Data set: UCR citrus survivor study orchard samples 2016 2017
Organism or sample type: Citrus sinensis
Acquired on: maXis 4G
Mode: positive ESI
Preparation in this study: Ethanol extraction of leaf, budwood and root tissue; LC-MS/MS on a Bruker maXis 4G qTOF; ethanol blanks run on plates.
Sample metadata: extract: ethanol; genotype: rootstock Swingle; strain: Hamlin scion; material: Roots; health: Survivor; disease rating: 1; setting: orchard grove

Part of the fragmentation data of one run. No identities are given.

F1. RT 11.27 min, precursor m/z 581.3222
strong (>30%): 581.325
medium (5-30%): 265.086
weak (<5%): 121.033 543.333 497.275 561.333 310.084 474.301 514.982 177.822

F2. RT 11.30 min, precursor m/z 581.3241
strong (>30%): 581.324
medium (5-30%): 265.085
weak (<5%): 266.089 579.343 339.233 125.134 499.320 232.107 153.092 359.206

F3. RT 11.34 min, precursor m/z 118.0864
strong (>30%): 118.088
medium (5-30%): 101.063 94.933
weak (<5%): 76.933

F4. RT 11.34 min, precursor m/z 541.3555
strong (>30%): 497.267 121.029 498.268
medium (5-30%): 189.093 122.033 499.271
weak (<5%): 497.203 539.293 367.149 226.121

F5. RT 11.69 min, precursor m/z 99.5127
strong (>30%): 97.011 99.516 97.026

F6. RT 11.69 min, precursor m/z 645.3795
strong (>30%): 313.144
medium (5-30%): 314.150 645.375 257.084 271.099
weak (<5%): 215.037 245.085 173.062 229.053

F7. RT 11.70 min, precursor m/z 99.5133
strong (>30%): 97.010
medium (5-30%): 87.088 74.941 97.979 86.898

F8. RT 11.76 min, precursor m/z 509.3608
strong (>30%): 373.236 374.243
medium (5-30%): 454.677 192.946 251.086 245.153 319.139 428.183 494.201 251.061

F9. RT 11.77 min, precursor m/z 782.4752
strong (>30%): 250.160
medium (5-30%): 251.165 184.074 234.131 235.138 779.534 782.476
weak (<5%): 252.176 252.143 519.301

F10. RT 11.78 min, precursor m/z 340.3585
strong (>30%): 340.358
medium (5-30%): 338.348 310.079 88.076
weak (<5%): 156.065 259.901 123.111 172.993 196.122 240.899

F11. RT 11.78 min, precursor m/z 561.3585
strong (>30%): 543.347 561.354 544.351
medium (5-30%): 279.106 317.122 321.113 177.058 243.103 357.150 559.503

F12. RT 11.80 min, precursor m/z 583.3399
strong (>30%): 583.340
medium (5-30%): 265.085 581.335
weak (<5%): 279.148 197.131 305.070 142.076 581.304 266.099 463.832

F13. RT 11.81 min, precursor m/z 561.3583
strong (>30%): 543.350 544.349 279.099 321.114
medium (5-30%): 333.111 319.139 561.356 317.118 277.089 184.892

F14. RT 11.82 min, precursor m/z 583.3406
strong (>30%): 583.344
medium (5-30%): 265.083 581.318
weak (<5%): 513.249 516.795 512.247 107.974 194.164 266.092 313.812

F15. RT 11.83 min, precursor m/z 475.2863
strong (>30%): 313.145
medium (5-30%): 314.149 271.099 259.098 257.078 215.037 243.066 81.076 272.841
weak (<5%): 373.753

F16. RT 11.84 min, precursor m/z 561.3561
strong (>30%): 543.343 279.104
medium (5-30%): 321.120 189.056 203.037 544.350 329.111 236.086 334.118 548.944

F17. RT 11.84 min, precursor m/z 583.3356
strong (>30%): 583.339
medium (5-30%): 265.084 392.095 162.908 581.324 266.086 501.315 90.976 162.147 235.140

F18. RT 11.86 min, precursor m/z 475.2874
strong (>30%): 313.144 314.148 257.082
medium (5-30%): 271.098 315.159 258.088 472.773 271.136 215.070 80.950

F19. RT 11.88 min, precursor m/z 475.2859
strong (>30%): 313.148
medium (5-30%): 257.083 333.140 314.150 314.127 251.065 225.093 250.173 313.080 452.763

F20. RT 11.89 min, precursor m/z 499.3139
strong (>30%): 252.176 250.160
medium (5-30%): 196.113 499.311 235.136 181.090 183.105 251.166 253.181 234.128

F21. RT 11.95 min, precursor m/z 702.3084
strong (>30%): 702.311 633.234 618.209 322.110 634.233 635.232
medium (5-30%): 252.066 264.104 293.067 292.102

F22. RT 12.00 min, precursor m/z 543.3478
strong (>30%): 257.082 313.145 475.284
medium (5-30%): 315.162 314.143 258.088 203.033 216.077 229.191 259.100

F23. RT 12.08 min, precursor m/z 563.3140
strong (>30%): 334.117 403.188 563.315 335.125 177.056
medium (5-30%): 404.186 560.527 310.309 319.100 145.026

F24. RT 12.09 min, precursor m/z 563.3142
strong (>30%): 563.313 403.190 334.117 335.126
medium (5-30%): 177.056 404.197 307.094 547.919 310.310 138.054

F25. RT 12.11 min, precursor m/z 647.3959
strong (>30%): 313.145
medium (5-30%): 647.394 314.147 257.082
weak (<5%): 271.098 243.104 313.084 315.149 245.082 215.070

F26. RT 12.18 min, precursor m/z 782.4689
strong (>30%): 250.161
medium (5-30%): 252.176 251.164 235.137 782.474 335.258 339.293 234.129 599.499 220.112

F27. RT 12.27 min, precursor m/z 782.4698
strong (>30%): 250.161 252.176
medium (5-30%): 499.310 251.163 196.113 253.180 500.321 235.139 184.075 220.117

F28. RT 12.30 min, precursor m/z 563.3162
strong (>30%): 563.314 403.189 334.115
medium (5-30%): 560.307 242.903 266.156 80.939 335.097 405.197 560.508

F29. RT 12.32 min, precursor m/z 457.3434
strong (>30%): 457.341
medium (5-30%): 345.221 233.097 120.967
weak (<5%): 346.218 120.046 170.939 415.290 251.100 401.135

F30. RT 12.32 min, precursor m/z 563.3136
strong (>30%): 563.313 403.190
medium (5-30%): 404.200 335.124 334.123 310.302 250.155
weak (<5%): 134.061 275.092 324.076

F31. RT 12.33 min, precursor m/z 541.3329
strong (>30%): 381.208 541.333
medium (5-30%): 382.211 325.144 313.145 353.207 339.159 539.312 257.081
weak (<5%): 283.287

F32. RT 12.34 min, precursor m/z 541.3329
strong (>30%): 381.208 541.333
medium (5-30%): 382.212 339.158 539.317 325.145 353.212
weak (<5%): 313.148 283.100 383.215

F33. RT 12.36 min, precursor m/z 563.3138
strong (>30%): 563.314 403.188
medium (5-30%): 404.194
weak (<5%): 421.201 405.193

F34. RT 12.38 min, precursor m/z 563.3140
strong (>30%): 563.313
medium (5-30%): 403.189 404.196
weak (<5%): 405.194 403.134 282.281 560.519 421.197 250.163 560.809

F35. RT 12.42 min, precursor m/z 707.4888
strong (>30%): 707.489
weak (<5%): 704.480 373.240 705.476 204.145 127.019 182.147 687.032 698.291 339.180

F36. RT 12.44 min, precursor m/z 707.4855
strong (>30%): 707.488
weak (<5%): 704.484 373.229 616.598 107.939 381.215 449.119 115.077 335.134 570.718

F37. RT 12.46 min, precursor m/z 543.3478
strong (>30%): 313.147 543.347 541.330
medium (5-30%): 540.321 419.219 381.213 259.099 339.158 90.981 297.118

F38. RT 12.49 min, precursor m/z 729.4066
strong (>30%): 252.178
medium (5-30%): 501.328 253.180 250.160 196.115 397.232 181.092
weak (<5%): 251.167 311.266 168.080

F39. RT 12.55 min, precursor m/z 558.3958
strong (>30%): 166.051 396.253 558.394 121.030 397.260 328.190
medium (5-30%): 150.055 167.054 403.186 163.151

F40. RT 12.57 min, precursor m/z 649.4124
strong (>30%): 313.146 649.410
medium (5-30%): 257.080 314.147 271.100 313.099
weak (<5%): 215.033 258.085 242.060 412.311

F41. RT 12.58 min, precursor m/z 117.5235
strong (>30%): 93.946 104.961

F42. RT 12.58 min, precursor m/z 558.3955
strong (>30%): 558.396 396.255 166.051 121.030
medium (5-30%): 397.257 328.191 166.027 150.056 163.145 310.186

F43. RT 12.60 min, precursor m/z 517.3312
strong (>30%): 381.208 382.210
medium (5-30%): 517.334 325.151 381.160 353.213 313.147
weak (<5%): 326.158 261.160 297.115

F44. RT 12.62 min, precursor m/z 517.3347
strong (>30%): 381.207
medium (5-30%): 382.207 313.149 325.140 283.129 339.162 250.159 271.106
weak (<5%): 327.936 299.178

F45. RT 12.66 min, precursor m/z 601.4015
strong (>30%): 565.333
medium (5-30%): 601.407 543.351 257.176 566.332 412.364 441.189 599.894 351.715 588.294

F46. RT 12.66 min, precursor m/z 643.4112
strong (>30%): 101.072
medium (5-30%): 641.511 543.343 381.207 544.348 574.475
weak (<5%): 361.294 261.227 102.074 289.249

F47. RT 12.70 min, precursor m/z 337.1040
strong (>30%): 337.103
medium (5-30%): 183.917 82.066 204.899 296.329 269.991 93.065 325.087 107.086 246.157

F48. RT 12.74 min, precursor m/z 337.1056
strong (>30%): 337.107
medium (5-30%): 133.971 266.962 295.727 208.892 311.875 252.912 295.972 211.121 280.095

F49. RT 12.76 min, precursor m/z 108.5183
strong (>30%): 108.516 97.009 96.900
medium (5-30%): 99.512

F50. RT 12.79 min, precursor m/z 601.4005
strong (>30%): 565.328 601.405
medium (5-30%): 403.170 178.988 403.214 305.194 467.295 566.333 519.234 598.464

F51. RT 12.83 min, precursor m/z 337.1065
strong (>30%): 337.106
medium (5-30%): 189.014 111.116 206.872 329.167 182.088 296.880 259.182 261.221 308.095

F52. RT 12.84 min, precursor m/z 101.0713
strong (>30%): 101.071
medium (5-30%): 98.008

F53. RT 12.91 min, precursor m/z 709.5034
strong (>30%): 709.501
weak (<5%): 706.512 145.104 572.628 190.904 568.742 696.624 479.986 707.484 498.421

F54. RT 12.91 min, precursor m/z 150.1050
strong (>30%): 150.105
medium (5-30%): 110.083 111.023 82.946 111.080 132.078 132.103 131.080

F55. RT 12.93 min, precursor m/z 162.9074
strong (>30%): 162.909
medium (5-30%): 117.978 116.974

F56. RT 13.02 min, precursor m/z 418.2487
strong (>30%): 416.365 151.076 150.067
medium (5-30%): 80.948 152.081 177.090 149.098 192.114 170.932 259.097

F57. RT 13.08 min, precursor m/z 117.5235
strong (>30%): 112.954

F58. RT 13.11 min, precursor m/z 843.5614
strong (>30%): 843.562
medium (5-30%): 487.302 587.391 588.394 321.201 279.154
weak (<5%): 839.600 587.344 804.557 280.168

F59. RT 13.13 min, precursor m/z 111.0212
strong (>30%): 97.010 106.016 109.020 88.004
medium (5-30%): 100.014 107.015 98.007 105.995 89.004 96.869

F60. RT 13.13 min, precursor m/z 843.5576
strong (>30%): 843.557
medium (5-30%): 487.307 587.395 545.347 279.155 587.555 588.396
weak (<5%): 488.303 321.197 459.306

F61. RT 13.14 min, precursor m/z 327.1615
strong (>30%): 327.163 261.896
medium (5-30%): 279.906 285.117 239.069 271.101 90.977 243.889 244.889 241.043

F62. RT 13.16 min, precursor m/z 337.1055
strong (>30%): 337.106
medium (5-30%): 310.076 321.308 293.865 178.118 335.211 299.138 80.950 254.987 306.831

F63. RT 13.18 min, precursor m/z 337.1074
strong (>30%): 337.106
medium (5-30%): 296.803 138.909 254.881 335.219 293.926 335.265 107.970 242.202 213.165

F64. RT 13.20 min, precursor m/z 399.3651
strong (>30%): 399.363
medium (5-30%): 97.065 109.061 184.889
weak (<5%): 190.905 352.123 356.754 278.280 253.201 368.246

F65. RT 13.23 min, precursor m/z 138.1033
strong (>30%): 138.104
medium (5-30%): 116.980 96.074 95.061 80.951 122.082 118.958 120.080

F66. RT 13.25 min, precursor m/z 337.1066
strong (>30%): 337.108
medium (5-30%): 132.978 213.060 158.942 293.060 310.062 275.172 161.138 118.968 81.071

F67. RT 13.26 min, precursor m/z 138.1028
strong (>30%): 138.104
medium (5-30%): 116.971 134.982 98.070 119.957 126.938

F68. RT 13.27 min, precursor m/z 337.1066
strong (>30%): 337.107
medium (5-30%): 184.176 121.103 282.078 310.071 325.108 152.148 162.076 295.137 190.969

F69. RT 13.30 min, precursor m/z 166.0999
strong (>30%): 166.098 80.950 124.088
medium (5-30%): 125.080 147.070 107.090 84.042 148.090 97.039 83.062

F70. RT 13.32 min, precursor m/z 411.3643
strong (>30%): 411.362
medium (5-30%): 409.379 83.086 190.907 219.202 409.218 143.962 175.146 237.024
weak (<5%): 314.289

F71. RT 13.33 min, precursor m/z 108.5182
strong (>30%): 99.541 108.515 86.504

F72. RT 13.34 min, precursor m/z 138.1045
strong (>30%): 138.103
medium (5-30%): 116.024 116.977 96.057 97.074 121.026 122.065 83.069 122.867

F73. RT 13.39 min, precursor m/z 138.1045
strong (>30%): 138.104
medium (5-30%): 119.067 93.037
weak (<5%): 95.085 121.072 126.964 111.088 80.947

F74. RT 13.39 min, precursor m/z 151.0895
strong (>30%): 151.089
medium (5-30%): 111.021 133.077 110.080 149.081 121.990
weak (<5%): 123.054 125.070

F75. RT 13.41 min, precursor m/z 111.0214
strong (>30%): 106.016 97.010 109.021
medium (5-30%): 88.004 111.020 107.013 98.007 100.017 79.001
weak (<5%): 108.904

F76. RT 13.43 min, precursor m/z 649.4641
strong (>30%): 649.465
medium (5-30%): 409.260 241.217 410.261
weak (<5%): 242.226 449.304 647.435 540.235 647.933 481.280

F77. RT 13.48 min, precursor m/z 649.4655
strong (>30%): 649.465
medium (5-30%): 409.252 241.218 410.260
weak (<5%): 169.049 449.294 242.217 449.956 647.531 607.393

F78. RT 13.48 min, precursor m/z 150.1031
strong (>30%): 150.105
medium (5-30%): 109.075 111.063 132.100 91.056 122.084 118.060 121.100 123.089

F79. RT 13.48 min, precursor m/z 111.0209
strong (>30%): 97.011 106.015
medium (5-30%): 111.021 107.014 89.001 109.020 88.004 98.013 79.000 97.997

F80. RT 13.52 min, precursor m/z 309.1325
strong (>30%): 309.130
medium (5-30%): 80.943 122.891 85.102 163.147 158.964 190.091 194.004 307.168
weak (<5%): 140.903

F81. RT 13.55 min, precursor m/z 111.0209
strong (>30%): 97.011 88.005 106.016 98.009
medium (5-30%): 109.022 107.011 111.023 89.002 100.016 93.003

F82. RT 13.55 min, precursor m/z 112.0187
strong (>30%): 106.016 97.010 107.014 89.005 98.008 109.018
medium (5-30%): 88.005 100.013 110.016 97.908

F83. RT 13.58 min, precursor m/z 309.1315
strong (>30%): 309.133
medium (5-30%): 290.317 307.163 80.945 267.145 283.903 307.111 239.911 294.244 90.978

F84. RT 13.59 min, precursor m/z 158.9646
strong (>30%): 90.977
medium (5-30%): 133.944
weak (<5%): 117.962 135.972

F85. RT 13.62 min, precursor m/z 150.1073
strong (>30%): 150.106
medium (5-30%): 109.077 123.091 82.943 111.039 132.104 107.062 135.969
weak (<5%): 94.062

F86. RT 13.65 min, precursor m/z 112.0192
strong (>30%): 97.011 106.016 98.008 107.012
medium (5-30%): 88.004 88.018 109.019 92.054 101.008 83.998

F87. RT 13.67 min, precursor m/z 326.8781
strong (>30%): 158.964 90.975 261.895 239.069 279.911
medium (5-30%): 106.045 280.908 325.353 233.902 165.075

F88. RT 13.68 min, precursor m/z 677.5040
strong (>30%): 151.063
medium (5-30%): 677.497 152.066
weak (<5%): 150.083

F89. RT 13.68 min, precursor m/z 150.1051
strong (>30%): 150.106
medium (5-30%): 80.946 111.067 105.060 135.056
weak (<5%): 116.975

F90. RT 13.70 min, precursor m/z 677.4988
strong (>30%): 151.062
medium (5-30%): 677.502 152.068 150.080

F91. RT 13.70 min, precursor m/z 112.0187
strong (>30%): 97.010 88.005 109.020 107.012 98.006
medium (5-30%): 89.001 106.015 98.998 79.995 79.000

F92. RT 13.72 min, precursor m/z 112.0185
strong (>30%): 106.015 97.011 98.008 88.005 89.002 107.011
medium (5-30%): 109.019 110.013

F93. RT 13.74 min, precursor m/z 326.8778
strong (>30%): 158.966 279.908 233.898 90.979 261.900
medium (5-30%): 256.891 203.900 190.905 285.117 240.074

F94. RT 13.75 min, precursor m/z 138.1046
strong (>30%): 138.103
medium (5-30%): 110.072 119.063 115.963 120.043

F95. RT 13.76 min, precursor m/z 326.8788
strong (>30%): 158.968 90.977 261.891
medium (5-30%): 190.905 263.888 265.893 279.902 284.930 297.117 271.095

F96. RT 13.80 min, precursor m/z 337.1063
strong (>30%): 337.104
medium (5-30%): 158.965 310.075 80.950 335.062 122.981 188.906 296.327 133.008 290.891

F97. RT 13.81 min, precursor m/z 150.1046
strong (>30%): 150.106
medium (5-30%): 80.949 124.086 108.081 123.087
weak (<5%): 123.054

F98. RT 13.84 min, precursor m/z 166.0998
strong (>30%): 166.100 124.086
medium (5-30%): 125.081 126.077 109.078 107.973 149.077 83.058 147.093
weak (<5%): 127.124

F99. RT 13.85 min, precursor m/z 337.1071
strong (>30%): 337.105
medium (5-30%): 335.183
weak (<5%): 80.949 190.903 217.156 98.920 321.301 298.885 147.114 167.084

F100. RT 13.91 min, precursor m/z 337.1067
strong (>30%): 337.104
medium (5-30%): 132.988 310.078 143.017 248.823 237.123 107.970 200.861 335.125 268.997
